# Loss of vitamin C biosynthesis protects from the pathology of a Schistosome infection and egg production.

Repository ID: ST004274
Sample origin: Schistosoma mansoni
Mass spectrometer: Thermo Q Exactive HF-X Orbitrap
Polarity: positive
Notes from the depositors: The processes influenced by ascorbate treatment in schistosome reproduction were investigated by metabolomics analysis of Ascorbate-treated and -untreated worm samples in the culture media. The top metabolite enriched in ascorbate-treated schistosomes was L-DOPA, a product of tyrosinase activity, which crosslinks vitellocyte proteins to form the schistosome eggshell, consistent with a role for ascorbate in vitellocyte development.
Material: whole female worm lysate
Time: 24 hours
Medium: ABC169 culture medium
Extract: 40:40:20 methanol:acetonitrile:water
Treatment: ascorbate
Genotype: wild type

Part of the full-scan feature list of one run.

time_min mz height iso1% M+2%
13.00 112.087 3.7e6 - -
13.02 118.086 2.5e7 - -
13.02 95.060 6.7e6 - -
13.02 160.075 2.4e6 - -
13.06 118.086 1.6e7 - -
13.11 118.086 1.7e7 - -
13.11 122.081 1.1e7 - -
13.15 88.076 2.2e6 - -
13.23 112.087 3.0e6 - -
13.33 118.086 3.3e7 - -
13.35 212.095 1.9e7 - -
13.35 186.034 5.4e6 - -
13.35 104.070 2.3e6 3 -
13.37 118.086 2.4e7 - -
13.37 122.081 1.3e7 - -
13.37 83.060 2.4e6 - -
13.48 118.086 1.8e7 - -
13.48 122.081 7.9e6 - -
13.58 122.081 1.2e7 - -
13.58 156.077 1.1e7 - -
13.58 112.087 3.8e6 - -
13.64 118.086 2.3e7 - -
13.64 112.087 4.0e6 2 -
13.64 88.076 2.6e6 - -
13.64 123.055 2.3e6 - -
13.81 118.086 2.0e7 - -
13.85 95.060 5.3e6 - -
14.02 212.095 1.8e7 - -
14.02 104.070 2.5e6 - -
14.02 83.060 2.2e6 - -
14.04 122.081 9.7e6 - -
14.04 95.060 6.6e6 - -
14.08 122.081 1.4e7 - -
14.23 118.086 1.7e7 - -
14.29 122.081 1.2e7 - -
14.29 95.060 5.7e6 - -
14.29 88.076 2.5e6 - -
14.39 186.034 6.6e6 - -
14.47 95.060 5.3e6 - -
14.47 104.070 2.2e6 - -
